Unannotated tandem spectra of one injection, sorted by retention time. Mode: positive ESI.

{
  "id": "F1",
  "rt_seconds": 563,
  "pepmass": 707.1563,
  "peaks": [[158.9619, 8], [200.9484, 25], [226.9498, 10], [232.9079, 6], [310.8321, 7], [320.8571, 5], [336.9205, 8], [368.8737, 5], [588.3732, 9], [707.1576, 100]]
}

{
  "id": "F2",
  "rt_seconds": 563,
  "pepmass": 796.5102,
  "peaks": [[158.9609, 6], [200.9482, 5], [216.9181, 4], [226.9470, 14], [320.8598, 3], [456.8273, 4], [647.3854, 15], [647.8881, 7], [648.3970, 5], [796.5109, 100]]
}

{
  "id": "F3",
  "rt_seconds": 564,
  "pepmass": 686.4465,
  "peaks": [[90.9744, 32], [158.9628, 56], [200.9495, 22], [216.9204, 99], [218.9144, 23], [226.9430, 49], [588.3737, 100], [588.8723, 64], [654.4162, 35], [686.4451, 94]]
}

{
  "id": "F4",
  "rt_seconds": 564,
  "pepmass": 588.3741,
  "peaks": [[227.1959, 2], [588.3741, 100]]
}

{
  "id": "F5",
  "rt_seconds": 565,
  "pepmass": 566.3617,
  "peaks": [[90.9759, 1], [158.9603, 2], [226.8733, 1], [226.9472, 5], [227.1976, 2], [566.3617, 100]]
}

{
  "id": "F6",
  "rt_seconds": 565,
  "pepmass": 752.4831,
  "peaks": [[158.9621, 1], [200.9495, 2], [216.9193, 4], [226.9461, 4], [307.2581, 2], [603.3604, 16], [603.8630, 12], [604.3670, 5], [604.8680, 3], [752.4830, 100]]
}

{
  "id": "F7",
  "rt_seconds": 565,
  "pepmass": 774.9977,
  "peaks": [[158.9591, 8], [200.9488, 30], [226.9480, 21], [232.9052, 4], [336.9189, 10], [368.8713, 5], [436.8711, 4], [625.3761, 7], [625.8780, 8], [774.9979, 100]]
}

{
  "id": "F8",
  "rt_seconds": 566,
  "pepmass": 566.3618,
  "peaks": [[90.9756, 1], [158.9604, 1], [226.9475, 2], [227.1964, 1], [566.3610, 100]]
}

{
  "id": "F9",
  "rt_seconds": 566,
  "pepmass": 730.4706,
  "peaks": [[90.9751, 2], [158.9598, 3], [200.9475, 4], [226.9467, 4], [252.8719, 4], [320.8553, 5], [581.3466, 19], [581.8493, 13], [582.3506, 4], [730.4696, 100]]
}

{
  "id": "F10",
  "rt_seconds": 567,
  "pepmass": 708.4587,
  "peaks": [[174.9509, 2], [200.9488, 4], [226.9470, 1], [242.9295, 1], [307.2552, 1], [559.3354, 20], [559.8363, 12], [560.3406, 5], [560.8399, 1], [708.4589, 100]]
}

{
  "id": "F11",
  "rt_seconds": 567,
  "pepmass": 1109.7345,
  "peaks": [[90.9759, 3], [158.9619, 3], [200.9472, 3], [216.9223, 3], [226.9475, 17], [227.2031, 4], [362.9210, 4], [430.9062, 5], [498.8884, 3], [1109.7361, 100]]
}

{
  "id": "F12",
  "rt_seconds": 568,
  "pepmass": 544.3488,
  "peaks": [[227.1958, 1], [544.3480, 100]]
}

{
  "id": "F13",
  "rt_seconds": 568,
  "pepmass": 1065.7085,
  "peaks": [[158.9602, 1], [226.9484, 2], [227.1975, 1], [1065.7095, 100]]
}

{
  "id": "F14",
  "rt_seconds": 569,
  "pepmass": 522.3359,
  "peaks": [[90.9756, 1], [184.8852, 2], [227.1942, 1], [228.1967, 1], [252.8701, 2], [522.3349, 100]]
}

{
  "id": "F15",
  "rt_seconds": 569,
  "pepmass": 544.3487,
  "peaks": [[64.9786, 5], [158.9601, 5], [184.8867, 4], [200.9494, 19], [216.9188, 8], [226.8750, 6], [226.9463, 5], [252.8710, 8], [320.8543, 3], [544.3484, 100]]
}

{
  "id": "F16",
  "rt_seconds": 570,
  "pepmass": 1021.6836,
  "peaks": [[1021.6835, 100]]
}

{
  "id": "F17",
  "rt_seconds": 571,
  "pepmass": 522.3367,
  "peaks": [[80.9465, 2], [90.9745, 2], [158.9634, 3], [184.8841, 7], [216.9209, 2], [252.8739, 6], [320.8561, 3], [522.3354, 100]]
}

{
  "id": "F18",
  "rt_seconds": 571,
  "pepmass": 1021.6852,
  "peaks": [[158.9614, 1], [200.9489, 1], [226.9473, 3], [227.1958, 1], [1021.6846, 100]]
}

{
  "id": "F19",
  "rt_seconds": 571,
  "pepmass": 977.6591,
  "peaks": [[977.6591, 100]]
}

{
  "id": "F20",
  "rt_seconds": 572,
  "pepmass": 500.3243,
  "peaks": [[90.9753, 33], [158.9610, 67], [184.8862, 31], [226.9475, 39], [252.8721, 21], [320.8604, 5], [498.2967, 3], [500.3214, 100]]
}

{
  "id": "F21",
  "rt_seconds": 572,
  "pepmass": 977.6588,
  "peaks": [[227.1964, 1], [977.6583, 100]]
}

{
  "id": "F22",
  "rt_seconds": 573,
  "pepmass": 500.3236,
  "peaks": [[90.9748, 69], [158.9609, 100], [182.8880, 5], [184.8846, 29], [226.9469, 52], [252.8724, 30], [320.8517, 9], [497.2471, 5], [498.2967, 4], [500.3214, 97]]
}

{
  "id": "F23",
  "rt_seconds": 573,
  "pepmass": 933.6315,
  "peaks": [[227.1970, 1], [933.6334, 100]]
}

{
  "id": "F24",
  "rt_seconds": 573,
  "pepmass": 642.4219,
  "peaks": [[158.9603, 7], [184.8899, 3], [200.9480, 19], [226.9515, 3], [242.8404, 2], [283.2587, 4], [336.9205, 3], [453.3196, 2], [640.4310, 100], [642.4191, 24]]
}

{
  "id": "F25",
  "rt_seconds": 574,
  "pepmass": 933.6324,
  "peaks": [[227.1965, 1], [933.6322, 100]]
}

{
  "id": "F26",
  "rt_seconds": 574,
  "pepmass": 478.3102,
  "peaks": [[80.9461, 19], [90.9752, 27], [158.9626, 16], [184.8842, 26], [226.9488, 26], [475.3174, 24], [478.3109, 100]]
}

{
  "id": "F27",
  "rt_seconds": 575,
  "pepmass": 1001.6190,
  "peaks": [[158.9622, 5], [200.9480, 6], [226.9470, 13], [933.6326, 100], [934.6339, 46], [935.6427, 18], [997.6992, 15], [998.6995, 17], [999.7010, 5], [1001.6302, 6]]
}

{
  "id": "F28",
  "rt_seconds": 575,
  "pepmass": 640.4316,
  "peaks": [[158.9592, 4], [200.9479, 24], [226.9487, 7], [283.2591, 6], [310.8277, 3], [311.2958, 6], [368.8802, 4], [637.1252, 3], [638.5894, 3], [640.4332, 100]]
}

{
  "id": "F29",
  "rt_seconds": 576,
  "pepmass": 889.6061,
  "peaks": [[227.1960, 1], [889.6063, 100]]
}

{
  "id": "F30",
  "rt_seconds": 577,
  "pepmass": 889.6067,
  "peaks": [[227.1961, 1], [889.6060, 100]]
}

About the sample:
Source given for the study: Marine Sediment
Mass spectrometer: impact
Extract: 50% methanol
Method: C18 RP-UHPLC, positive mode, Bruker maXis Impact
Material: marine reef sediment
Data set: SEED Sediment Samples Dec 2018
Accession: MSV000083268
